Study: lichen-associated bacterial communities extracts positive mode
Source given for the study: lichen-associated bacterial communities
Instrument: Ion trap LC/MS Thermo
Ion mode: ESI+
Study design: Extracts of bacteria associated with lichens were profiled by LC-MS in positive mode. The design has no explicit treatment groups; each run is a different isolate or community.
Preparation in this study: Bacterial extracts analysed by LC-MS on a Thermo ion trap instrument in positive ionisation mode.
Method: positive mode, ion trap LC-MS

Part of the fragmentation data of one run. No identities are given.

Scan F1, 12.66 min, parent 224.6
164.9 100
120.9 27
197.1 20
196.3 17
167.9 15
207.1 14
206.2 12
165.8 7
190.7 7
92.9 7
224.2 6
177.8 6
137.1 6
178.8 5
200.1 4
205.0 3
219.8 3
113.1 3
150.2 3
112.0 3
180.9 3
201.1 2
212.3 2
161.8 2

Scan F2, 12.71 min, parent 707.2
663.0 100
670.9 53
560.3 42
650.0 40
638.8 33
434.6 27
677.3 26
478.4 25
618.2 23
695.1 19
485.1 18
705.7 17
610.2 16
627.6 15
661.4 14
443.1 12
687.9 9
676.4 9
347.8 8
707.3 7
679.5 7
605.1 6
690.1 6
559.5 5
570.9 4
464.9 4

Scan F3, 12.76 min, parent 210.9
183.0 100
193.0 64
86.0 41
194.0 38
69.9 34
154.9 15
192.0 12
138.1 12
182.0 9
141.0 7
146.8 7
127.0 7
168.9 5
129.0 4
175.3 4
104.9 4
185.0 3
98.1 3
111.0 2
97.0 2
126.0 2

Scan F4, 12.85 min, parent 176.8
159.0 100
176.8 77
130.8 11
172.6 10
148.7 10
135.0 9
158.4 8
166.9 7
159.9 6
136.9 5
108.9 4
152.8 4
157.7 3
120.0 3
106.9 2
162.1 2

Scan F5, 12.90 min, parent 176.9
158.9 100
176.7 79
157.8 12
135.0 11
133.5 9
149.2 9
130.5 6
148.5 5
106.9 5
145.0 4
102.0 4
165.2 2

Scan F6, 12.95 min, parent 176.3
157.7 100
149.2 62
119.0 38
165.6 34
137.0 33
133.0 29
158.9 26
161.3 25
148.2 21
58.0 20
143.8 19
91.1 18
135.0 16
136.2 14
168.8 11
147.3 11
81.1 11
111.9 8
132.0 8
131.0 7
169.9 6
129.7 5
153.1 4

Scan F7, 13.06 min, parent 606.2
513.6 100
321.8 65
498.2 52
588.5 45
593.7 34
441.8 31
477.2 27
545.6 25
444.6 23
555.7 21
389.1 19
465.6 18
532.2 14
342.8 9
566.7 9
528.2 8
519.4 3

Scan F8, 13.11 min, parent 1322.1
1090.0 100
1190.0 65
990.1 38
1078.9 21
879.1 11
978.2 10
654.2 9
878.0 9
1071.1 8
778.9 6
1290.5 4
603.8 4
1077.9 4
1191.4 4
758.4 4
1091.1 4
1188.4 4
420.1 4
745.3 3
777.6 3
1219.0 3
666.5 3
939.4 3
634.7 3
647.4 3
1075.6 3
995.1 3
754.3 2

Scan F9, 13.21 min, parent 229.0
210.9 100
146.7 44
128.8 33
192.8 15
209.8 11
228.8 8
82.9 7
140.9 6
100.5 4
200.0 3
211.9 2
70.9 2

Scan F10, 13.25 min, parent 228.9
210.9 100
146.8 58
128.8 43
210.1 12
140.8 10
228.8 5
192.8 5
82.9 3
126.7 2
110.8 2
165.0 2
183.2 2

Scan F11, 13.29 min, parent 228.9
210.9 100
128.8 63
146.7 55
193.0 21
228.8 8
141.0 7
210.1 7
82.8 6
126.8 5
110.9 4
186.9 4
101.1 3
157.8 3
70.7 3
140.3 3
183.2 2
125.8 2

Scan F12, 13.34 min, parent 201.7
128.8 100
110.9 27
182.9 25
146.8 17
101.0 6
129.9 4
127.0 4
128.1 3
183.9 3
173.0 3
165.0 3

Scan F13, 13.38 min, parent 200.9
128.8 100
182.9 38
146.8 21
110.8 16
100.8 6
127.6 5
164.9 5
182.3 3
98.7 2

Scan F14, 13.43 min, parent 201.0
128.8 100
182.9 38
110.8 23
146.7 17
100.9 5
127.5 5
153.1 4

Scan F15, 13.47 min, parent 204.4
186.0 100
176.8 73
187.0 64
180.7 48
195.2 44
176.1 40
189.5 38
163.0 33
167.9 29
144.9 17
175.0 16
158.1 15
134.0 13
161.1 12
144.1 11
84.2 11
170.6 11
148.0 10
157.3 9
131.8 8
188.0 6
107.1 5
182.7 5
149.8 5
154.7 5
95.9 4
120.0 3
100.6 2

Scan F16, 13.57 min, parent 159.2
128.9 100
146.6 89
130.9 45
88.9 33
124.7 30
158.9 30
140.9 28
106.3 27
135.8 19
125.8 13
114.8 13
117.0 8
90.7 8
112.0 6
107.8 6
70.9 4
97.9 4
153.7 3
126.4 2
96.7 2

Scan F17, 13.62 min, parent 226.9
209.1 100
100.0 26
208.4 26
199.2 12
181.2 11
165.9 10
181.9 10
227.1 9
202.5 9
184.0 7
141.9 7
128.8 7
86.2 6
221.5 5
158.8 4
195.3 4
69.0 4
180.3 4
96.0 4
220.5 3
162.2 3
156.0 3
155.3 3
218.3 3
189.9 3
113.7 3
171.1 2
219.5 2

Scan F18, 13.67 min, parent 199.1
181.0 100
174.8 65
113.9 48
175.7 43
141.8 38
157.9 36
180.0 31
182.5 27
130.3 25
185.0 25
170.2 24
70.9 21
171.0 17
162.9 17
71.9 16
99.9 15
74.0 14
110.1 13
153.0 11
152.0 11
124.2 10
149.7 10
199.1 10
156.2 10
82.9 8
117.0 8
138.9 7
113.1 7

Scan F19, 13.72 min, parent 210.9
183.0 100
193.0 74
86.0 66
70.0 54
194.0 49
155.1 26
191.9 20
127.1 17
176.7 16
138.1 14
110.8 13
181.4 8
108.1 6
83.0 5
165.9 5
178.8 5
71.0 5
174.5 4
126.3 4
119.2 4
156.7 4
140.9 4
151.6 3
91.0 3
149.9 3
128.6 3
166.9 3
98.8 2

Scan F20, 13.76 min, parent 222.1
194.0 100
175.8 94
162.8 65
193.2 64
178.0 48
135.9 46
179.2 33
171.1 33
177.1 31
195.3 29
202.8 28
200.1 27
207.0 26
204.1 24
165.0 24
222.0 23
206.0 22
111.2 17
133.9 17
118.9 12
95.1 12
118.0 8
192.2 6
198.8 6
181.6 6
137.0 5
109.0 5
204.9 4

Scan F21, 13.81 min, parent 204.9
177.0 100
187.2 50
192.8 46
188.1 42
144.5 42
203.2 38
185.9 37
162.8 36
148.9 36
120.2 30
175.4 29
180.8 28
81.9 23
137.9 22
131.0 19
145.2 18
157.8 17
121.7 17
171.2 16
190.0 15
159.0 14
91.1 13
174.6 13
182.0 12
147.7 10
146.3 9
112.3 8
129.8 8

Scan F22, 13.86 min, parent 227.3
209.0 100
199.1 20
100.0 16
226.9 16
208.2 12
86.0 11
116.8 9
182.0 8
152.9 8
198.3 5
210.2 5
181.1 4
185.0 4
80.8 4
194.9 4
112.7 4
214.8 4
160.1 3
113.8 3
148.8 3
97.5 3
165.9 3
158.6 3
143.0 2
99.1 2
136.0 2

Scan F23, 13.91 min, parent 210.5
183.0 100
70.0 62
194.1 49
193.0 35
85.9 34
154.9 20
196.7 20
154.1 17
127.0 14
163.6 14
182.0 13
165.9 11
146.8 10
167.1 9
144.7 9
184.1 8
141.0 8
95.9 8
186.5 8
98.0 6
187.2 5
210.2 5
169.7 4
175.1 4
165.2 4
167.9 4
99.0 4
112.9 4

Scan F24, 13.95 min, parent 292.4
265.1 100
264.1 68
274.0 47
276.3 43
220.1 43
292.1 39
261.2 37
259.9 37
246.9 36
237.2 34
283.3 32
248.2 31
262.0 29
233.3 21
222.1 21
174.1 20
214.0 19
263.3 19
175.0 18
245.4 17
177.9 16
246.2 16
270.5 16
269.5 15
136.7 15
206.1 14
259.0 12
209.0 12

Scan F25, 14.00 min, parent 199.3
158.0 100
169.9 59
163.0 31
171.1 30
80.9 30
175.4 28
74.0 28
142.0 28
180.4 26
114.0 26
197.4 22
116.0 21
85.9 19
108.9 18
137.1 18
199.0 15
181.9 15
181.1 15
140.9 14
152.7 13
151.9 11
183.1 11
172.7 10
191.5 10
125.4 8
157.0 7
168.3 4
189.0 4

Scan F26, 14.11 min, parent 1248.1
1247.9 100
1185.7 22
536.0 14
1221.4 14
958.9 9
1071.9 8
1197.7 5
1134.7 4

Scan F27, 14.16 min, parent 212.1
183.0 100
194.1 73
86.0 45
193.0 37
69.9 22
126.8 14
70.8 12
141.0 12
168.1 8
137.9 7
212.3 7
183.9 7
196.6 7
195.0 6
119.1 6
165.0 6
176.7 5
147.2 4
157.1 4
166.9 4
155.0 3
133.8 3
127.6 3
166.0 3
174.9 3
91.0 3
171.9 3
72.3 3

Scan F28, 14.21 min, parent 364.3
332.8 100
346.8 94
277.9 92
335.2 92
296.4 84
282.7 83
292.8 68
307.3 64
247.9 58
341.8 57
340.8 53
318.9 53
337.1 52
258.2 46
251.3 39
336.5 38
203.2 36
328.2 35
136.1 34
154.8 32
198.2 31
315.6 31
275.0 28
302.0 27
184.5 27
268.1 26
141.7 25
317.0 23

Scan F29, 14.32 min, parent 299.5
281.0 100
282.2 75
292.8 61
276.4 50
239.3 47
252.9 43
119.2 42
299.6 40
136.4 38
257.1 33
211.3 31
271.9 30
209.1 23
270.3 22
266.5 22
255.4 22
137.0 20
240.2 20
289.5 18
263.9 18
151.1 17
230.2 17
263.1 16
253.9 16
209.9 16
228.3 15
271.2 15
195.5 14

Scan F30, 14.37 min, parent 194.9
138.1 100
134.9 65
176.1 18
69.8 11
57.9 10
132.6 10
110.0 9
59.1 7
177.2 7
167.0 7
180.8 6
175.1 6
136.1 6
153.8 6
137.0 4
165.8 3
129.7 3
195.1 3
191.9 3
151.4 3
152.1 3
170.9 3
139.4 3
145.2 2
153.0 2

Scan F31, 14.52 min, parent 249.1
231.0 100
203.0 36
174.9 29
205.0 7
221.1 6
90.9 6
194.9 5
160.0 4
185.9 3
202.1 3
158.1 3

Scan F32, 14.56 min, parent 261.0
136.0 100
232.9 55
155.0 13
147.0 13
107.0 9
135.2 8
244.1 7
208.9 6
215.4 5
216.1 3
242.1 2
120.0 2
91.1 2

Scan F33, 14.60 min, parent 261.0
136.0 100
232.9 51
155.0 21
215.8 11
147.0 9
90.9 6
135.3 6
112.8 2

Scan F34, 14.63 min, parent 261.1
136.0 100
233.1 51
154.9 21
146.9 7
232.3 5
244.1 4
204.5 4
137.0 4
242.2 4
202.0 3
107.0 3
108.0 3
234.0 2
230.8 2
215.8 2
134.9 2

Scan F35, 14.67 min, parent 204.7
176.9 100
120.1 31
159.9 8
132.2 7
149.0 4
175.8 3
186.4 3
187.1 3
131.0 3
163.1 3
148.0 2
161.3 2

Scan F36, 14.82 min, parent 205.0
176.9 100
120.0 48
159.9 16
176.3 8
130.8 8
149.1 7
187.2 6
132.1 5
158.9 3
169.9 3
190.6 3

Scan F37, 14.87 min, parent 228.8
211.0 100
146.7 50
128.8 40
192.9 25
140.8 13
210.1 11
181.9 8
100.8 7
204.9 7
126.9 7
200.1 6
186.4 6
175.0 5
115.1 4
71.8 4
169.8 4
82.9 4
228.9 4
183.3 3
159.1 3
199.1 3
85.8 2
99.6 2
110.8 2
173.1 2

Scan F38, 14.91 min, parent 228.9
210.9 100
146.8 91
128.9 83
210.1 32
114.1 9
199.2 8
100.8 8
141.0 6
200.0 6
193.0 6
201.2 5
182.1 5
191.9 4
204.0 3
96.8 3
82.8 3
211.9 3
115.3 3
131.1 2
198.0 2
140.4 2
70.8 2

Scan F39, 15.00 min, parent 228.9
211.0 100
146.7 68
128.8 61
140.9 24
193.0 20
101.0 17
229.0 10
210.0 9
127.9 6
82.9 6
71.0 5
200.0 5
99.8 5
97.0 3
148.6 3
154.1 3
126.5 3
113.9 3
109.2 2
208.9 2

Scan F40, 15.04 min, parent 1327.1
1170.9 100
1282.5 64
1309.9 58
1295.8 46
1102.7 36
960.4 28
1175.2 27
1142.2 22
1294.5 19
1208.5 15
1133.2 14
1162.7 14
1120.1 6
1245.3 6
1255.5 5

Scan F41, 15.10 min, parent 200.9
128.7 100
183.0 31
146.8 19
110.9 14
182.3 11
127.6 6
110.0 6
164.7 6
100.9 3
145.0 3
83.0 3
173.0 3
102.8 2
158.4 2

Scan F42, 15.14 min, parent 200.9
128.8 100
183.0 29
146.8 20
110.8 18
101.0 6
169.9 4
127.9 3
201.1 3
181.9 2

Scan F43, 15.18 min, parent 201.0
128.8 100
146.8 34
182.9 32
110.8 28
100.9 7
82.7 4
177.6 2
116.7 2
201.1 2

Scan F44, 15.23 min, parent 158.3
124.7 100
128.8 55
140.7 40
106.8 36
146.9 29
96.9 28
88.8 26
135.9 18
124.0 17
129.8 16
114.7 15
88.0 15
131.0 13
71.0 7
71.9 7
78.9 7
91.0 6
111.7 5
128.0 5
110.9 4
86.1 4
95.9 3
107.8 3
45.4 3
117.3 2
103.9 2
98.9 2

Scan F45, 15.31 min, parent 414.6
344.7 100
396.2 34
397.2 16
367.7 16
281.9 13
329.1 12
387.2 11
301.9 9
353.9 9
381.2 8
369.0 8
237.8 8
233.3 7
344.0 7
415.0 6
298.3 6
301.1 6
395.2 6
413.0 6
310.4 5
405.1 5
370.6 4
384.7 4
181.0 4
399.3 4
375.8 4
341.2 4
372.1 4

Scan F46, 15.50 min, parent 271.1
271.0 100
253.0 56
211.0 51
163.0 49
234.9 43
261.4 40
195.0 38
256.8 36
238.9 30
135.8 26
221.0 25
214.7 24
225.0 24
247.8 23
199.1 23
254.0 22
230.9 19
121.3 18
123.1 18
260.0 17
187.0 16
226.3 15
219.2 15
108.2 14
125.9 14
191.2 13
255.2 13
246.5 12

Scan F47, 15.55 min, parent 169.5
92.0 100
169.8 66
140.9 58
151.1 55
127.0 42
146.1 40
143.2 38
146.7 33
128.9 33
151.9 30
128.0 27
85.9 25
156.1 25
81.0 23
154.8 20
111.5 18
126.0 17
158.8 15
132.6 15
99.5 14
93.2 14
58.0 13
110.9 12
91.2 8
159.8 8
152.8 6
125.0 6
110.1 4

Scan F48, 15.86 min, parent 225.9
196.8 100
208.2 81
181.0 66
207.0 63
164.7 58
183.2 56
165.7 42
226.1 38
217.1 35
98.2 30
94.2 30
158.3 29
176.2 26
180.2 25
156.9 21
112.4 21
220.9 20
148.4 20
205.4 20
127.7 20
198.0 20
182.1 16
140.8 16
192.1 15
84.1 15
161.6 14
190.2 14
167.1 12

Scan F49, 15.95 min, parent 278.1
260.1 100
258.4 64
150.2 63
277.9 62
236.2 51
250.1 47
164.2 45
232.2 40
247.7 35
213.4 33
260.9 31
248.9 29
259.2 26
219.1 26
152.8 23
103.5 22
251.1 21
189.8 20
193.1 20
196.0 18
254.1 17
270.1 14
199.2 12
273.0 11
234.9 5
206.7 5
162.2 3

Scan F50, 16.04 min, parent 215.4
157.7 100
158.8 96
187.1 54
197.0 40
198.0 35
159.7 31
215.1 27
110.8 25
172.8 24
156.1 23
169.1 23
128.9 18
140.8 18
168.4 17
187.9 16
170.6 13
196.0 13
192.6 11
184.3 11
141.7 10
146.9 10
173.9 8
127.1 8
201.3 7
151.0 7
191.4 6
147.5 5
172.1 5

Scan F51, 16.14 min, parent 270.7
242.0 100
253.1 62
224.8 61
217.0 59
247.3 58
184.6 55
157.0 53
233.9 52
228.0 41
181.1 39
270.4 38
252.0 36
143.4 32
183.1 32
98.9 31
161.0 31
225.9 29
248.6 27
193.2 26
240.8 21
141.2 20
201.0 19
199.0 18
243.4 18
216.0 16
265.2 15
89.0 15
132.5 14
